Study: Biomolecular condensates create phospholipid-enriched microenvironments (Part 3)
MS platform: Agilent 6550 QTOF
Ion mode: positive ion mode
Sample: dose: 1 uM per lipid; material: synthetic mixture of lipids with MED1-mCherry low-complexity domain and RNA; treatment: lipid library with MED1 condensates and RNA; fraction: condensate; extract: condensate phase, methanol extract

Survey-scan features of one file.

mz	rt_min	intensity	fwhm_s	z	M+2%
332.331	9.77	1.2e5	10	1	-
423.431	9.77	6.0e4	11	1	-
292.115	9.82	9.5e6	11	1	2
314.097	9.82	6.4e5	15	1	2
188.103	9.83	8.2e4	12	-	-
234.108	9.85	6.2e4	15	-	-
217.082	9.87	5.3e5	11	1	-
295.203	9.87	1.0e5	19	1	-
189.087	9.87	7.4e4	13	-	-
395.400	9.88	9.0e4	10	1	-
636.143	9.88	5.1e4	7	-	-
345.037	9.91	4.8e4	9	-	-
266.211	9.93	6.8e4	26	-	-
316.321	9.98	6.6e4	10	-	-
219.174	10.00	1.2e5	11	1	-
351.228	10.01	1.3e5	38	1	-
59.059	10.06	1.2e5	36	-	-
383.254	10.08	5.9e4	25	-	-
288.289	10.10	2.0e5	9	1	-
369.240	10.10	4.6e4	25	-	-
279.207	10.11	9.1e5	11	1	2
274.274	10.15	8.2e4	10	1	-
365.167	10.15	7.0e4	53	-	-
155.081	10.16	9.1e5	10	1	-
173.092	10.16	7.2e4	24	-	-
496.341	10.20	2.5e6	10	1	4
574.317	10.20	2.3e5	9	1	9
139.086	10.21	4.4e4	9	-	-
607.159	10.31	3.3e5	8	1	22
284.331	10.31	6.0e4	11	-	-
277.192	10.39	4.1e6	11	1	-
125.071	10.39	3.1e5	9	1	-
130.159	10.41	8.7e5	8	1	-
199.119	10.41	2.0e5	13	1	-
234.109	10.41	7.8e4	11	-	-
275.176	10.41	5.3e4	11	-	-
335.233	10.44	1.5e5	23	1	-
118.086	10.46	8.4e4	12	-	-
235.180	10.53	8.8e4	8	-	-
331.046	10.56	1.6e5	12	-	-
293.167	10.59	1.4e6	24	-	-
210.134	10.59	3.4e5	5	-	-
953.174	10.59	6.9e4	10	1	-
623.137	10.61	4.9e5	15	1	6
122.082	10.61	3.7e5	4	-	-
915.228	10.63	2.6e5	15	1	11
338.292	10.63	5.4e4	8	-	-
122.096	10.64	5.9e5	7	1	-
192.160	10.64	1.1e5	6	-	-
59.060	10.68	1.4e5	9	-	-
315.081	10.69	9.9e5	8	1	-
351.152	10.69	8.8e5	9	1	-
202.181	10.74	3.8e5	7	1	-
160.061	10.84	3.2e5	27	-	-
247.093	10.84	6.7e4	34	-	-
293.101	10.86	2.3e7	33	1	3
132.066	10.86	1.1e5	27	-	-
235.093	10.96	3.4e6	6	1	-
331.045	10.96	1.6e5	7	-	-
368.255	11.04	7.6e4	148	-	-
187.072	11.09	1.5e6	10	1	-
249.108	11.12	1.7e5	10	1	-
276.217	11.12	7.0e4	13	-	-
118.086	11.17	2.8e5	42	-	-
177.087	11.26	1.7e5	9	-	-
384.215	11.30	9.1e4	11	1	-
352.155	11.32	5.2e4	137	-	-
352.232	11.35	5.5e4	175	-	-
351.228	11.50	2.4e5	180	-	-
370.163	11.77	2.4e5	10	1	-
191.103	11.77	1.3e5	10	1	-
173.092	11.77	4.7e4	132	-	-
59.059	11.98	3.0e5	176	-	-
365.167	11.98	2.6e5	146	-	-
148.097	12.03	5.3e4	10	-	-
189.087	12.05	1.8e5	188	1	-
177.088	12.06	1.1e6	10	1	1
201.135	12.20	9.8e4	13	1	-
205.119	12.21	8.0e4	10	-	-
369.240	12.41	1.7e5	171	1	-
283.204	12.41	6.0e4	64	-	-
335.233	12.41	4.7e4	181	-	-
184.133	12.41	4.6e4	10	-	-
129.066	12.58	6.1e5	19	1	-
383.254	12.58	1.3e5	182	-	-
224.128	13.14	2.8e5	29	-	-
194.118	13.32	6.0e4	19	-	-
141.114	14.17	2.9e6	20	1	-
451.293	14.17	2.4e5	19	1	8
433.282	14.17	1.5e5	22	1	6
465.308	14.18	1.2e5	23	1	7
531.201	14.18	1.2e5	14	1	-
417.286	14.18	8.3e4	25	1	-
85.076	14.22	6.0e4	21	-	-
322.133	14.58	1.6e5	339	-	-
258.110	14.83	1.1e5	12	-	-
174.076	15.49	7.4e4	145	-	-
118.123	15.82	6.5e4	22	-	-
307.115	15.95	1.5e7	151	1	2
321.130	15.95	1.2e6	340	-	-
292.114	15.97	1.1e5	347	-	-
385.091	15.97	6.1e4	131	-	-
351.152	16.76	9.7e4	44	1	-
316.084	16.89	3.4e5	46	1	-
315.081	16.96	3.3e6	44	-	-
365.167	17.01	1.7e5	43	-	-
329.097	17.06	5.2e6	44	1	2
314.096	17.09	8.8e4	44	-	-
343.112	17.26	5.7e5	45	1	-
370.242	17.29	6.9e4	54	-	-
369.239	17.39	3.2e5	57	-	-
346.010	17.43	1.4e5	43	-	-
367.992	17.57	5.7e4	43	-	-
147.113	17.87	4.5e4	27	1	-
64.015	18.05	9.0e4	113	-	-
186.996	18.09	2.6e5	63	-	-
268.999	18.09	1.8e5	55	-	-
337.062	18.10	1.9e5	118	-	-
381.026	18.10	5.0e4	74	1	-
104.992	18.22	3.4e5	76	1	-
359.044	18.22	9.7e4	99	-	-
351.078	18.30	7.9e4	116	-	-
299.162	18.38	8.1e4	117	-	-
247.131	18.42	1.2e5	116	-	-
347.183	18.60	2.5e5	120	-	-
333.168	18.73	2.6e5	70	1	-
348.187	18.73	5.1e4	118	-	-
367.094	19.14	7.2e4	268	-	-
343.112	19.16	6.8e5	90	1	-
314.096	19.38	1.0e5	95	-	-
330.099	19.39	6.9e5	103	-	-
331.101	19.44	1.3e5	103	-	-
329.097	19.48	6.3e6	100	-	-
315.081	19.84	3.6e6	117	1	2
294.101	20.68	3.0e5	193	-	-
295.103	20.73	5.6e4	188	-	-
293.099	20.87	2.7e6	191	-	-
160.060	21.03	5.1e4	276	-	-
351.151	21.51	2.5e5	169	1	-
365.166	21.64	5.3e5	310	1	-
369.238	22.85	9.2e5	332	-	-
219.137	23.05	6.2e4	222	-	-
313.982	23.07	9.6e4	170	-	-
370.241	23.10	2.0e5	320	-	-
283.201	23.10	1.7e5	395	-	-
226.152	23.11	6.6e4	342	-	-
295.201	23.11	5.4e4	90	-	-
294.206	23.33	2.4e5	362	-	-
309.118	23.48	2.5e5	309	-	-
292.113	23.48	1.1e5	236	-	-
308.117	23.61	1.4e6	242	-	-
174.075	23.64	5.8e4	253	-	-
307.114	23.66	1.2e7	245	-	-
321.129	23.81	1.3e6	344	-	-
322.132	23.86	1.7e5	345	1	-
277.180	24.07	2.5e5	110	-	-
277.181	24.14	2.6e5	9	-	-
294.206	24.17	2.4e5	9	-	-
283.201	24.17	1.5e5	9	-	-
295.203	24.17	5.6e4	14	-	-
170.128	24.19	9.8e4	185	1	-
203.105	24.19	9.7e4	81	-	-
237.220	24.19	9.2e4	239	-	-
292.112	24.26	8.8e4	63	-	-
118.084	24.26	6.8e4	25	-	-
170.126	24.34	9.3e4	25	-	-
235.091	24.36	1.4e5	167	-	-
226.150	24.57	7.1e4	25	-	-
203.104	24.59	1.0e5	25	-	-
222.119	24.62	5.4e4	282	-	-
278.184	24.67	5.0e4	6	-	-
118.086	24.75	7.2e4	12	-	-
221.117	24.80	3.5e5	12	-	-
161.095	24.84	1.3e5	12	-	-
351.151	24.92	6.9e4	125	-	-
315.079	25.32	7.9e5	81	1	-
331.098	25.38	4.8e4	87	-	-
247.128	25.58	4.6e4	43	1	-
299.160	25.60	5.3e4	47	1	-
283.200	25.94	3.2e5	50	1	3
59.059	25.96	1.3e6	279	1	-
351.227	25.96	6.1e5	49	1	-
383.254	25.98	6.3e5	320	1	4
335.232	25.98	4.3e5	30	1	3
343.222	25.98	4.8e4	20	1	-
170.128	25.99	1.3e6	7	1	1
265.176	25.99	2.0e5	6	1	-
118.084	25.99	1.2e5	86	-	-
111.090	25.99	6.6e4	6	1	-
359.083	25.99	5.2e4	8	1	10
155.128	26.01	5.9e5	4	-	-
102.126	26.01	4.8e5	5	1	-
345.069	26.01	2.6e5	17	1	9
331.053	26.01	1.7e5	15	1	9
104.105	26.01	8.4e4	4	-	-
115.121	26.01	7.8e4	4	-	-
156.111	26.01	7.3e4	5	1	-
315.134	26.01	5.3e4	17	1	-
370.256	26.03	2.3e5	7	1	5
322.236	26.03	2.2e5	5	1	-
